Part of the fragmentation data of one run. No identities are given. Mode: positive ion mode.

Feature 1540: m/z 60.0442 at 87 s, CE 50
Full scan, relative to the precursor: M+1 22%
>50%:
60.0443
15-50%:
43.0178

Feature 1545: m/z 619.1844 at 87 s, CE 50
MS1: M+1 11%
>50%:
560.1702 619.1815
15-50%:
499.1510 500.1508 501.1558
4-15%:
485.1324 486.1370 498.1453 558.1633 559.1685
<4%:
157.9727 286.6974 484.1198 485.2218

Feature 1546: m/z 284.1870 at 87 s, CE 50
>50%:
89.0596 124.0068 192.2631
15-50%:
146.8300

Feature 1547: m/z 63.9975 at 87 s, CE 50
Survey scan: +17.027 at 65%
>50%:
40.2644 57.0199

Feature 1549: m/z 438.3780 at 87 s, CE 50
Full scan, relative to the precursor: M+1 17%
>50%:
89.0597 133.0862 183.8694 320.0822 427.7087

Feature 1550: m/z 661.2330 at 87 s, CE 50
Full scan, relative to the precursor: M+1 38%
>50%:
498.1491 557.1643 616.1763
15-50%:
100.9007 106.9841 345.9131 372.1003 483.1250 485.1430 497.1437 544.1549 617.1863

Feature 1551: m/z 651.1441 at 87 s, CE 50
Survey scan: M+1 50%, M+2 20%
>50%:
615.1679
15-50%:
482.1191 483.1250 497.1393 498.1480 541.1307 542.1393 557.1653 592.1341 616.1779 651.1512
4-15%:
81.9710 468.1021 481.1140 483.3797 496.1406

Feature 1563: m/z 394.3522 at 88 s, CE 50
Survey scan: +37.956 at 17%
>50%:
57.2983 75.4867 94.5734 394.3497

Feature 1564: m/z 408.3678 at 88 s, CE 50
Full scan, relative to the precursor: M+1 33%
>50%:
59.8464 91.6581 241.3004

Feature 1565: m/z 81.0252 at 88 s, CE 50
>50%:
65.9935
15-50%:
42.0338 63.0063
4-15%:
64.0143

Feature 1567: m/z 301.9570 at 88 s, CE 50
>50%:
58.8032 62.0185 69.1627 105.6053 162.8000

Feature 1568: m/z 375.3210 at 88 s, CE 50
>50%:
69.5225 76.1564 94.6363 228.4231

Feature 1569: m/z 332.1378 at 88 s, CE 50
>50%:
91.0541
15-50%:
58.0650 240.2683

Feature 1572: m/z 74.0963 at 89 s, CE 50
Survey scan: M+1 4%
>50%:
74.0964
4-15%:
46.0651

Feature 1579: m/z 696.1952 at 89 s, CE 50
>50%:
559.1683 616.1776 618.1807
15-50%:
497.1450 498.1471 499.1504 500.1547 557.1605 558.1660
4-15%:
483.1284 484.1284 485.1302 617.1793

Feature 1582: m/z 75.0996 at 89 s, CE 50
>50%:
75.0996
4-15%:
50.6039

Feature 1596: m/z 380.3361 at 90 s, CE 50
>50%:
58.6222 69.2204 80.6703 88.5452 101.2312 119.3780 121.2298 217.9071

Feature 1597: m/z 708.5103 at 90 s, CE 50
>50%:
327.0781 439.2021 495.2664 551.3292
15-50%:
383.1413 399.3047 471.5516 607.3875 617.1757 628.9080 680.6222

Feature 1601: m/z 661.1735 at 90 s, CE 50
>50%:
485.1390 497.1399 498.1489 557.1617 616.1743
15-50%:
483.1205 484.1312 543.1482 544.1546 617.1848
4-15%:
103.0812 173.0710 468.0986 469.1116 476.1088 482.1178 499.1552 571.1812 602.1601 615.1682 633.1716

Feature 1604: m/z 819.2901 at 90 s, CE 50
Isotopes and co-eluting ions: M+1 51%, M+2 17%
>50%:
498.1490 557.1624 616.1754
15-50%:
497.1420
4-15%:
482.1194 483.1252 616.3026

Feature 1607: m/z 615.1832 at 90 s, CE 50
>50%:
497.1555 556.1697 615.1828
15-50%:
496.1494
4-15%:
481.1258 482.1322 495.1440 498.1497 555.1646 557.1626
<4%:
467.1086 480.1187 483.1301

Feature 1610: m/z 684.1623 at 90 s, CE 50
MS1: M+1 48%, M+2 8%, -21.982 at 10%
>50%:
521.1391 594.1696
15-50%:
498.1467 612.1788
4-15%:
297.8054 484.1423 497.1433 500.1755 550.1780 557.1597 562.1655 579.1470 638.1619 656.1704 657.6356

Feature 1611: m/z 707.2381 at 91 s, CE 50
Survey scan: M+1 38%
>50%:
498.1428 616.1739
15-50%:
205.2403 303.6717 429.0420 660.8622

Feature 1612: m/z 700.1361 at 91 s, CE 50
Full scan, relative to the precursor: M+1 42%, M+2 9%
>50%:
498.1461 520.1653 610.1416
15-50%:
100.8982 537.1096 540.6078

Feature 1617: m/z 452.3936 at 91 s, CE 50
>50%:
62.9954 89.0597 117.8940 374.3935

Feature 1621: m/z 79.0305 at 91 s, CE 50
>50%:
61.0106 63.9976
15-50%:
42.0337
4-15%:
62.0184 62.9899

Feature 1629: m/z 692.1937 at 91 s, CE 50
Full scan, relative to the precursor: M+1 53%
>50%:
496.1547 555.1671 614.1801
15-50%:
495.1463
4-15%:
480.1260 481.1300 614.3048

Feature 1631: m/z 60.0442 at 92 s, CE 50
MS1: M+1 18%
>50%:
60.0443
15-50%:
43.0178
<4%:
42.0338

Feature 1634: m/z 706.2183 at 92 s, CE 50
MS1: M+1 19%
>50%:
498.1524 557.1619 616.1748
15-50%:
186.0994 193.0739 667.5516

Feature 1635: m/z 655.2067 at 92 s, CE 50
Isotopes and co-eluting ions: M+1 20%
>50%:
73.7368 77.6144 85.2994 228.4191 493.3594 546.9102

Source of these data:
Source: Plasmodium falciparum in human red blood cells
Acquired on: Thermo Orbitrap Exploris 240
Run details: strain: PfD7-GFP; time: 12 h; material: red blood cells; dose: 41 µM; health: infected; chromatography: HILIC; Atlantis Premier BEH Z-HILIC (100 x 2.1mm, 1.7um)
Data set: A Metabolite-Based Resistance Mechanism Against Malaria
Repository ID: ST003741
